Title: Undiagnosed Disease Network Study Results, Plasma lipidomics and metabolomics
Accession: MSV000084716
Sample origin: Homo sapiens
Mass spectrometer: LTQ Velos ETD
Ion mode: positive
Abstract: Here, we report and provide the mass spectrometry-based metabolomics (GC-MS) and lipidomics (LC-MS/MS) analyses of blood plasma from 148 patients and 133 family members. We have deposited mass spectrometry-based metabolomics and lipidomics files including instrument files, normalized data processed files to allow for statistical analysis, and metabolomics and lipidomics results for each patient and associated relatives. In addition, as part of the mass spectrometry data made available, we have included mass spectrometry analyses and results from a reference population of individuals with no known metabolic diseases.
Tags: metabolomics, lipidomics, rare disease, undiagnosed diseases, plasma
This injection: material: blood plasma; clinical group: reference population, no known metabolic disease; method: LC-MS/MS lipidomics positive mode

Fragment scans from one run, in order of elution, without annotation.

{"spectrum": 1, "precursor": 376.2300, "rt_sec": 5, "m_z": [359.180,157.045,341.257,99.067,358.279,97.050,113.106,111.114,331.341,169.121,299.118,313.242,316.138,246.240,123.106,115.066,301.139,141.181,109.101,183.096,171.160,181.177], "ab": [1000,497,343,323,135,111,84,78,76,74,73,64,59,55,53,51,49,48,42,41,40,40]}

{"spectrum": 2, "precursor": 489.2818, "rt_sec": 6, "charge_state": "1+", "m_z": [471.198,472.258,489.286,480.806,429.249,454.309,369.224,426.297,359.128,431.271,401.247,391.215,443.275,412.402,283.161,385.331,413.303,415.223,345.194,285.193,389.342,445.266], "ab": [1000,862,785,776,269,221,211,202,194,187,173,171,139,134,119,107,102,100,97,96,93,92]}

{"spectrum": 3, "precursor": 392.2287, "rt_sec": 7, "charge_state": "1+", "m_z": [375.199,374.306,357.199,157.186,113.062,99.070,329.157,97.109,115.068,127.126,111.094,332.267,123.053,347.336,171.100,280.195,149.062,125.150,341.188,137.151,219.207,153.097], "ab": [1000,464,403,311,302,243,196,156,143,111,108,105,99,94,94,94,88,80,76,70,69,64]}

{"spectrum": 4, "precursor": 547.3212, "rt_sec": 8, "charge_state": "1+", "m_z": [529.440,528.731,530.314,417.209,489.290,512.337,449.203,459.268,487.253,503.259,427.157,483.368,473.268,538.534,515.408,374.204,511.253,341.244,359.178,343.277,470.407,485.445], "ab": [1000,695,674,430,351,351,253,219,219,203,200,140,117,116,113,111,108,104,104,103,102,99]}

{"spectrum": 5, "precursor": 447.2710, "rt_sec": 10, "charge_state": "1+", "m_z": [431.232,413.178,318.249,169.094,385.299,430.348,115.071,123.140,99.047,157.147,371.188,403.239,141.135,165.204,111.057,109.117,113.036,397.276,373.202,229.160,243.229,204.074], "ab": [1000,410,304,251,214,183,155,143,141,134,127,112,110,99,98,92,91,73,70,69,69,68]}

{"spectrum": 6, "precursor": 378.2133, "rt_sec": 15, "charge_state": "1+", "m_z": [361.216,157.091,360.103,97.070,99.055,113.052,248.177,101.079,115.070,343.204,111.140,141.115,320.304,231.161,139.037,125.080,127.115,315.230,109.137,159.128,256.916,342.311], "ab": [1000,592,567,514,412,343,285,271,241,217,198,154,142,107,102,101,96,93,87,78,78,76]}

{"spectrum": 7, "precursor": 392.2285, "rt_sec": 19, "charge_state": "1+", "m_z": [375.239,374.279,357.078,157.095,99.122,113.046,329.297,115.056,111.065,280.257,341.217,123.060,101.055,373.328,262.225,149.106,109.060,125.117,347.274,169.146,141.145,167.111], "ab": [1000,500,465,366,301,293,183,141,137,125,105,105,103,100,95,93,86,80,80,76,75,71]}

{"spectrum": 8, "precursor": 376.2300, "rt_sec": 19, "m_z": [359.145,157.045,341.205,99.039,358.058,113.037,97.114,331.105,299.168,313.264,169.081,141.147,111.133,246.276,171.162,115.086,123.124,109.031,316.018,125.088,95.039,155.069], "ab": [1000,472,470,319,147,96,93,89,84,76,71,68,67,66,57,57,55,54,50,46,44,43]}

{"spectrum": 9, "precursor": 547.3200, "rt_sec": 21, "m_z": [529.478,530.401,528.727,512.252,489.311,417.343,487.057,449.161,427.053,459.261,503.341,357.215,511.101,470.424,501.420,399.202,315.180,502.323,359.294,415.384,374.287,471.398], "ab": [1000,692,673,456,335,333,305,271,230,201,179,134,125,119,116,112,107,105,105,104,103,98]}

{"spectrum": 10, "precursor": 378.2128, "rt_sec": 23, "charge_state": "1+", "m_z": [361.174,360.286,99.061,115.011,157.145,343.162,97.045,101.099,141.034,113.077,248.140,111.035,318.141,95.093,123.076,315.282,125.039,231.067,155.137,159.135,142.074,311.211], "ab": [1000,795,671,578,547,471,360,276,269,243,235,220,184,181,172,160,158,131,118,109,106,104]}

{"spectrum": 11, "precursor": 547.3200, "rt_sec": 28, "m_z": [529.433,528.635,530.283,417.244,512.410,487.374,427.228,449.170,489.407,503.309,473.319,415.337,443.304,303.158,484.129,459.365,373.347,345.291,305.226,515.356,359.262,501.523], "ab": [1000,666,652,345,316,297,261,231,218,163,162,145,130,123,118,115,97,93,92,91,91,91]}

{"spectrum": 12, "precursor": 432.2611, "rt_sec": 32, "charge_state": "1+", "m_z": [416.267,415.169,373.124,397.346,345.306,398.301,370.303,389.315,333.275,313.272,335.256,375.293,356.288,388.234,303.265,387.175,113.109,321.092,327.318,99.129,319.129,209.138], "ab": [1000,661,153,113,112,91,88,76,69,69,56,55,54,53,52,48,47,47,45,45,42,41]}

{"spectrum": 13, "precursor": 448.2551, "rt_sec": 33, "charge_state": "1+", "m_z": [431.246,318.279,413.298,430.437,169.163,385.176,99.039,371.300,157.018,113.080,123.146,115.132,403.319,109.061,97.081,141.090,111.080,137.141,301.136,373.056,125.161,397.315], "ab": [1000,336,326,276,231,188,179,155,142,132,129,127,119,114,106,101,96,94,87,84,83,77]}

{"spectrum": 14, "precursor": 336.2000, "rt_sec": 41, "m_z": [318.237,319.224,123.137,101.108,278.229,301.215,110.984,290.123,285.257,115.038,276.248,222.226,300.263,97.106,113.100,206.146,262.185,157.088,248.217,131.166,139.168,258.234], "ab": [1000,548,164,146,136,118,118,113,105,96,95,81,80,78,72,71,70,69,65,60,59,56]}

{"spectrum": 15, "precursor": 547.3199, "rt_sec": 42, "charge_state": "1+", "m_z": [529.504,530.320,417.329,528.687,512.354,487.319,449.074,459.138,489.322,427.395,511.425,501.447,503.288,472.304,414.960,483.309,538.565,345.239,473.327,281.264,536.430,443.375], "ab": [1000,622,554,514,397,275,262,223,205,183,164,132,129,125,122,122,117,116,111,107,106,96]}

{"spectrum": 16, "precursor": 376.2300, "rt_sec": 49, "m_z": [359.206,157.057,341.200,99.128,358.387,313.116,123.093,113.093,169.123,331.269,299.140,246.261,111.150,141.162,301.078,357.414,115.072,109.130,215.163,316.282,153.139,101.136], "ab": [1000,541,461,369,181,102,91,90,87,77,76,76,67,63,63,61,61,47,46,45,43,42]}

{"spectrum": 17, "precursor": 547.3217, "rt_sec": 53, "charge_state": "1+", "m_z": [529.498,530.323,417.338,528.710,512.313,449.123,489.426,459.350,487.319,503.529,427.318,501.376,511.365,245.062,387.194,285.060,484.393,443.328,415.454,303.313,269.217,229.163], "ab": [1000,502,441,437,291,259,217,195,164,134,128,108,97,97,91,90,90,84,79,75,72,72]}

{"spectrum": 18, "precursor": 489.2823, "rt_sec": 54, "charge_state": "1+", "m_z": [472.232,471.238,480.792,454.379,431.134,391.038,401.173,429.208,453.710,412.283,426.299,359.255,301.258,385.249,478.145,369.215,443.357,211.074,383.215,183.179,445.294,273.134], "ab": [1000,917,630,244,231,215,207,192,159,139,136,118,117,112,107,104,96,93,91,91,89,88]}

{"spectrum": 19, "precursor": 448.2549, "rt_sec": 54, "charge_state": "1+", "m_z": [431.220,413.148,318.202,169.064,430.467,385.204,123.013,371.251,99.043,97.104,157.074,113.005,115.048,403.291,141.111,109.085,397.256,187.048,137.058,139.095,111.107,204.077], "ab": [1000,359,315,297,282,194,163,153,143,139,134,134,133,114,107,105,85,84,81,76,74,71]}

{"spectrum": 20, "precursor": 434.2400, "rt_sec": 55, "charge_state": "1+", "m_z": [417.201,416.388,399.256,99.088,157.024,113.075,123.077,371.297,389.283,169.208,141.047,415.342,357.263,115.144,97.045,125.124,111.069,109.132,304.170,101.086,359.084,127.089], "ab": [1000,473,339,221,217,133,126,122,119,119,115,113,101,98,97,95,93,87,86,83,72,69]}

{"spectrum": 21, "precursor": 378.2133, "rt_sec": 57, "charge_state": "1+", "m_z": [360.239,361.203,99.039,157.107,115.155,113.057,101.016,248.288,343.185,141.005,123.056,137.025,256.843,125.147,327.183,159.169,318.092,85.114,191.219,229.209,171.156,289.751], "ab": [1000,895,665,580,361,315,265,256,253,238,215,166,139,139,124,119,119,101,96,95,94,87]}

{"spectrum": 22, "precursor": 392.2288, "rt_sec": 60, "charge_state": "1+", "m_z": [375.155,374.263,357.201,157.141,99.051,113.109,97.078,123.090,262.120,329.300,111.096,341.234,315.125,149.020,127.097,171.142,346.376,125.150,332.291,373.308,347.394,101.046], "ab": [1000,512,460,310,288,273,174,158,149,147,114,102,102,101,96,95,86,85,79,79,76,68]}

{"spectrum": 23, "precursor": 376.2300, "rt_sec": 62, "m_z": [359.179,157.046,341.185,99.040,358.368,97.016,331.199,169.085,113.003,313.278,340.317,299.132,141.137,115.115,109.040,125.164,316.212,246.180,111.089,153.073,357.386,171.096], "ab": [1000,501,425,344,222,133,100,92,89,74,66,59,56,54,54,52,49,48,40,39,37,36]}

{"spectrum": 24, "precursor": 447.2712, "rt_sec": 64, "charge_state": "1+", "m_z": [431.246,413.142,318.237,430.455,385.187,169.098,371.253,97.003,157.055,115.051,123.111,141.108,99.028,111.152,403.306,113.128,125.002,381.256,101.139,301.176,388.365,214.973], "ab": [1000,441,364,291,265,251,204,184,179,158,142,142,135,122,116,108,91,88,76,76,73,64]}

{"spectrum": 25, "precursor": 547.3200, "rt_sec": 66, "m_z": [529.496,528.717,530.306,417.270,512.262,449.067,487.303,459.153,489.331,511.350,433.256,470.315,427.223,484.268,359.138,503.415,405.261,285.034,471.397,387.271,486.567,345.250], "ab": [1000,895,870,571,422,329,307,193,190,168,158,136,130,126,118,115,106,99,98,95,91,90]}

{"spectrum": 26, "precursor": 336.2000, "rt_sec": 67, "m_z": [318.205,319.210,101.107,276.170,300.358,115.042,301.170,123.083,290.196,97.117,248.276,278.266,110.997,113.113,289.171,131.111,294.316,273.171,277.257,291.259,218.252,222.258], "ab": [1000,530,157,148,132,125,115,108,100,98,87,86,83,68,67,66,61,57,53,51,49,49]}

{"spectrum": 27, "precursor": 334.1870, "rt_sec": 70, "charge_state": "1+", "m_z": [317.204,316.140,171.144,299.118,101.044,97.083,169.168,115.061,113.092,99.075,167.123,149.127,111.025,155.055,274.192,215.206,157.106,123.072,109.135,289.109,141.122,125.037], "ab": [1000,408,345,296,281,249,223,220,201,184,150,143,115,111,98,92,90,88,86,81,79,76]}

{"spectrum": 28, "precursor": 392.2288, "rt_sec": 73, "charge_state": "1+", "m_z": [375.223,374.365,357.232,99.025,113.115,157.057,97.056,123.058,329.258,347.324,341.199,262.258,149.097,280.188,115.128,141.112,101.037,332.298,111.092,356.099,171.157,346.169], "ab": [1000,598,397,303,280,271,177,162,144,125,122,116,112,108,107,107,92,90,84,82,82,76]}

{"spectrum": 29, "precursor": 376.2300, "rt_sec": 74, "m_z": [359.213,157.021,341.160,99.058,358.300,97.090,331.222,115.104,169.146,113.049,111.013,109.118,246.213,299.221,301.102,125.099,316.225,123.144,313.314,183.097,215.066,141.070], "ab": [1000,514,419,418,247,117,92,82,82,81,73,61,60,60,57,57,54,54,48,46,45,41]}

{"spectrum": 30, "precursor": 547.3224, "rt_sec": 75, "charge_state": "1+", "m_z": [529.565,528.629,530.425,417.217,487.096,489.269,512.268,449.132,427.292,538.729,485.441,459.304,511.329,473.245,503.271,211.153,374.280,470.286,484.378,123.062,357.264,433.188], "ab": [1000,671,627,338,316,300,287,248,179,161,144,133,129,119,112,101,97,96,94,93,92,90]}

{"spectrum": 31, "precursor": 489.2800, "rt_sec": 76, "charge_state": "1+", "m_z": [471.307,472.323,480.870,454.310,359.286,431.311,429.421,391.187,426.462,443.399,401.231,453.264,413.293,445.220,412.205,425.126,270.288,369.262,347.309,269.225,299.193,444.280], "ab": [1000,741,603,242,228,202,190,167,164,152,143,134,125,90,85,81,79,76,75,73,71,71]}

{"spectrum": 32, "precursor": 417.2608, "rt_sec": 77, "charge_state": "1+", "m_z": [401.207,383.155,400.463,341.164,355.231,373.158,99.004,157.080,113.101,123.100,169.075,337.251,109.023,399.353,227.056,358.226,330.241,111.101,382.259,367.218,288.223,139.122], "ab": [1000,311,260,154,149,132,105,93,91,88,81,60,52,52,50,49,44,43,42,41,40,40]}

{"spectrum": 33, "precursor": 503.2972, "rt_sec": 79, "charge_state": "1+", "m_z": [486.280,485.354,443.162,468.313,280.265,373.218,445.277,415.214,484.665,405.128,467.461,440.417,427.333,387.373,286.204,211.175,458.693,459.458,309.171,341.216,429.362,439.381], "ab": [1000,983,311,252,252,229,226,189,178,164,133,119,111,109,98,98,97,96,93,91,89,88]}

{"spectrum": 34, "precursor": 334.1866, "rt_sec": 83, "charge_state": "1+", "m_z": [317.154,316.076,101.136,169.090,113.084,167.052,99.136,299.238,115.089,149.049,271.216,289.161,123.110,204.165,157.167,125.139,183.171,318.200,131.032,257.099,187.167,215.157], "ab": [1000,387,308,280,237,214,208,162,159,147,129,122,106,95,91,87,79,66,66,66,64,54]}

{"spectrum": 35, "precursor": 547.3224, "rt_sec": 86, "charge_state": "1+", "m_z": [529.475,530.317,528.680,417.311,512.298,459.333,487.354,449.130,489.398,501.142,484.398,427.174,473.288,361.272,503.380,511.349,433.296,285.256,403.247,317.204,538.939,286.200], "ab": [1000,699,546,507,386,224,223,217,199,159,143,113,109,109,104,104,101,99,97,95,93,93]}

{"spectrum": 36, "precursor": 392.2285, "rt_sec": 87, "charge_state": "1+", "m_z": [375.156,374.304,357.253,157.019,99.009,113.006,392.223,97.061,115.124,123.112,329.197,111.086,149.066,141.162,171.153,125.135,95.108,280.227,332.141,341.278,169.096,127.159], "ab": [1000,693,453,388,307,286,247,206,161,148,134,118,117,109,101,95,91,90,88,85,84,84]}

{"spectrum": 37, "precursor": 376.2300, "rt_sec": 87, "m_z": [359.187,157.089,341.115,99.058,358.381,113.097,331.290,97.134,169.157,299.178,313.215,115.043,246.170,123.122,325.203,111.153,357.361,125.164,316.253,141.144,139.053,109.140], "ab": [1000,523,453,397,212,117,108,102,89,83,75,75,72,63,62,61,50,50,48,43,41,40]}

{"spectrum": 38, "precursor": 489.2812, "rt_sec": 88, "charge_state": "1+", "m_z": [471.316,472.259,480.758,359.338,454.370,431.152,429.288,470.419,445.312,444.282,283.253,369.284,443.356,453.284,391.085,389.462,123.033,267.068,255.214,358.692,269.120,401.308], "ab": [1000,946,706,251,239,227,187,185,170,157,145,132,130,129,117,114,105,101,96,92,92,92]}

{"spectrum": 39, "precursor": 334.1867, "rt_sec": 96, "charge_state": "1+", "m_z": [317.188,316.159,97.134,169.129,101.076,113.034,115.101,157.183,149.160,99.073,171.100,167.177,109.016,299.211,215.082,204.086,125.115,111.139,289.212,95.118,271.202,131.100], "ab": [1000,378,310,298,275,221,186,173,169,160,154,125,123,115,101,96,73,68,59,58,58,58]}

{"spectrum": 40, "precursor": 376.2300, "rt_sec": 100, "m_z": [359.174,157.053,341.148,99.045,358.329,97.136,313.205,331.214,113.095,169.057,115.113,123.147,299.202,111.119,246.153,141.163,125.064,357.421,101.108,301.179,109.068,171.096], "ab": [1000,500,437,306,147,123,109,106,97,78,78,77,70,66,65,54,51,48,46,45,43,39]}

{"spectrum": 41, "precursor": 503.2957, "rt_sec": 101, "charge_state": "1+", "m_z": [485.253,486.276,264.221,415.166,373.186,405.018,443.306,468.321,445.279,371.231,280.260,457.360,467.219,459.141,265.250,271.168,421.199,255.181,283.275,286.155,439.348,375.170], "ab": [1000,829,366,309,302,208,201,187,168,154,137,128,128,113,109,107,99,92,92,89,85,81]}

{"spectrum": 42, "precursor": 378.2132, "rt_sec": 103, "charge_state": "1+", "m_z": [360.234,361.190,157.060,115.124,141.131,123.129,248.126,343.271,97.073,113.120,101.063,95.119,139.084,318.263,142.167,359.390,171.091,203.076,159.143,315.296,295.349,155.145], "ab": [1000,929,524,497,411,408,366,334,316,306,252,196,169,155,140,125,123,106,99,97,94,92]}

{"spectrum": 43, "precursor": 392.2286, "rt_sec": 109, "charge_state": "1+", "m_z": [375.174,374.314,357.132,157.025,99.027,113.039,329.245,111.088,123.056,141.114,341.081,169.093,373.305,171.136,125.124,332.271,149.075,109.025,280.202,262.230,347.238,153.082], "ab": [1000,627,460,298,286,283,201,151,149,133,113,109,109,105,99,97,95,90,89,87,85,85]}

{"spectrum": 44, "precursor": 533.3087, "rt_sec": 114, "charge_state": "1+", "m_z": [515.398,516.344,524.951,498.249,473.297,445.356,403.268,475.342,435.146,413.309,514.685,345.212,255.177,289.290,405.425,489.366,456.412,329.357,259.086,343.213,347.207,181.225], "ab": [1000,963,556,519,371,352,248,235,223,210,142,128,125,121,101,100,99,98,96,94,92,92]}

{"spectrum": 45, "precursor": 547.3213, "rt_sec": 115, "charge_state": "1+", "m_z": [529.505,530.443,417.261,528.754,512.318,487.281,489.198,449.117,511.242,415.153,470.469,503.381,361.294,471.318,459.461,501.459,341.300,515.432,303.250,484.114,373.169,265.234], "ab": [1000,769,646,646,527,253,209,206,195,161,154,146,143,132,129,124,118,117,115,114,104,102]}

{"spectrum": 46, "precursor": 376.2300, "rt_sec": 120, "m_z": [359.246,157.099,341.151,99.026,358.355,97.070,169.147,115.047,141.160,313.227,123.035,113.047,111.128,299.261,101.058,125.038,246.273,331.267,316.125,171.141,183.128,153.160], "ab": [1000,502,498,385,220,113,109,107,97,94,90,89,74,71,67,67,59,56,51,45,44,43]}

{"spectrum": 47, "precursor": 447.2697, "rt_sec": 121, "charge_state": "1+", "m_z": [431.262,413.159,318.303,430.441,169.139,115.072,385.292,371.232,113.037,99.040,123.047,141.046,111.130,97.065,109.064,157.055,403.379,204.193,125.135,187.062,388.318,127.121], "ab": [1000,414,362,294,272,193,159,154,146,137,136,134,132,126,115,114,111,105,102,90,85,76]}

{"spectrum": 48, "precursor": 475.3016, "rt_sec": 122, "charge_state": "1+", "m_z": [459.236,441.223,458.314,346.186,399.218,413.231,123.063,457.403,113.083,401.109,157.026,169.075,431.311,416.266,111.009,171.085,423.307,378.002,271.143,137.105,329.252,139.122], "ab": [1000,185,129,107,104,71,62,59,57,50,47,47,36,36,34,32,32,32,31,30,29,29]}

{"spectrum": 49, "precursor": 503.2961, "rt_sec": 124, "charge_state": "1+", "m_z": [485.396,486.389,494.736,468.394,264.334,373.326,443.204,467.523,265.325,445.432,405.063,439.490,440.387,280.327,415.340,484.311,457.305,313.186,383.281,302.751,371.214,427.277], "ab": [1000,922,384,316,264,216,203,175,169,164,150,147,147,144,128,114,112,103,96,92,91,89]}

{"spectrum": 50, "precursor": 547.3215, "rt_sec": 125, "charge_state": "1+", "m_z": [529.450,530.287,512.233,417.267,528.678,449.168,459.256,489.326,487.413,538.734,503.406,362.244,405.262,303.173,427.264,486.787,519.238,501.422,361.260,389.272,374.217,470.476], "ab": [1000,659,408,407,406,248,221,208,162,120,115,109,106,100,100,99,92,89,88,86,83,83]}

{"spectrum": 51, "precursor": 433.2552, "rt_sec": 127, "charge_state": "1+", "m_z": [417.181,399.163,416.338,99.047,157.088,123.113,112.988,371.200,169.092,389.185,141.143,415.415,357.139,115.035,126.995,374.246,383.172,111.101,97.108,304.247,95.086,153.001], "ab": [1000,375,327,172,162,133,128,115,112,111,108,106,98,96,89,78,78,73,68,66,65,63]}

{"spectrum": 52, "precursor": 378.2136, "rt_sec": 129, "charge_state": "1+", "m_z": [361.212,360.313,157.049,115.025,113.074,97.083,141.161,123.160,290.158,343.160,248.111,101.118,111.131,333.132,318.153,331.841,246.123,231.087,137.055,315.185,142.142,95.125], "ab": [1000,693,577,417,357,350,338,318,260,244,241,236,220,201,167,166,146,135,133,131,120,108]}

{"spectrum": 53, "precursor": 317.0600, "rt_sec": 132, "m_z": [299.134,300.143,271.085,289.096,256.904,281.184,272.182,275.277,253.243,298.251,282.087,240.175,149.170,189.233,273.148,167.162,239.013,259.163,169.125,229.188,123.100,213.178], "ab": [1000,452,438,166,147,120,84,83,77,68,60,60,55,54,52,50,46,45,45,41,38,34]}

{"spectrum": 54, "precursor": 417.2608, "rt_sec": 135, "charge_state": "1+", "m_z": [401.202,383.197,400.473,355.160,373.214,341.164,157.067,313.180,337.257,169.082,111.086,382.203,97.118,123.106,113.111,365.201,358.264,255.113,399.394,125.013,295.159,227.080], "ab": [1000,341,311,264,243,131,88,77,77,65,62,52,51,50,47,43,42,40,37,37,34,34]}

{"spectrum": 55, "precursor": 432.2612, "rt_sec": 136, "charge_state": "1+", "m_z": [416.242,415.326,387.268,388.296,373.300,397.400,398.436,369.257,345.225,389.346,322.782,391.332,375.273,370.310,303.282,424.293,113.135,356.224,321.130,359.135,123.132,227.236], "ab": [1000,628,232,176,143,139,109,93,80,76,69,66,65,62,55,49,49,47,46,45,43,42]}

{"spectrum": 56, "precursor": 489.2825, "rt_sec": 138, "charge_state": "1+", "m_z": [480.809,471.388,472.291,426.349,454.416,429.327,444.285,443.276,470.443,401.297,359.253,431.323,368.126,445.321,425.282,415.292,123.099,391.081,269.175,297.162,255.195,313.302], "ab": [1000,440,346,94,94,89,75,67,65,63,62,56,52,50,47,44,41,40,37,35,35,33]}

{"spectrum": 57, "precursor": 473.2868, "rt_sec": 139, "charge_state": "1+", "m_z": [455.270,456.329,427.227,438.245,385.209,454.278,409.250,428.252,437.195,410.282,429.210,235.134,255.162,367.206,343.250,267.145,341.239,413.218,415.322,441.201,279.196,297.136], "ab": [1000,516,276,182,182,177,172,170,129,126,125,122,119,117,112,111,105,104,103,93,92,86]}

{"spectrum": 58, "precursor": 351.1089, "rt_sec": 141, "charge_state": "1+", "m_z": [333.266,291.274,293.183,309.243,305.337,123.164,307.194,263.273,334.217,275.248,287.256,179.182,249.217,181.225,169.102,301.093,231.191,193.224,336.139,297.280,273.152,315.331], "ab": [1000,266,230,184,159,133,101,100,95,75,65,61,50,48,46,46,45,44,40,39,39,39]}

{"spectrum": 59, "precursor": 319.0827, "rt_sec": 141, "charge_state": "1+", "m_z": [99.044,263.935,90.096], "ab": [1000,577,568]}

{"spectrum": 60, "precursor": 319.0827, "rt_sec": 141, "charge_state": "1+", "m_z": [301.219,302.185,291.212,274.273,275.095,273.250,151.077,283.174,241.265,261.059,277.150,99.100,189.053,255.178,287.069,109.058,265.319,147.173,191.154,137.135,183.189,204.178], "ab": [1000,576,161,161,131,129,126,119,113,111,106,100,94,91,83,77,72,65,63,62,61,60]}

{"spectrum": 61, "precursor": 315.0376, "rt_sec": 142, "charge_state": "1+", "m_z": [282.983,297.131,219.005,269.290,287.142,298.157,187.111,296.308,167.206,181.204,279.179,241.107,99.114,283.999,185.228,255.289,161.072,253.022,237.034,172.198,200.996,118.981], "ab": [1000,183,82,61,47,42,36,29,28,23,21,19,16,15,14,13,13,12,12,11,11,10]}

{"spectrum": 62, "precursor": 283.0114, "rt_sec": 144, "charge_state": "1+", "m_z": [265.200,177.159,133.080,89.082,237.194,195.099,239.151,223.185,123.078,221.150,225.110,247.139,137.168,209.167,139.093,205.104,241.233,155.151,264.146,251.063,153.111,219.222], "ab": [1000,911,721,486,214,172,128,126,125,106,103,102,62,60,56,51,43,40,39,31,30,27]}

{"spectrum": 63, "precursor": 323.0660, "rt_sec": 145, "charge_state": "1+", "m_z": [245.068,291.013,305.089,227.071,197.058,273.011,277.116,265.195,287.221,263.205,167.048], "ab": [1000,764,494,306,236,153,23,22,18,17,12]}
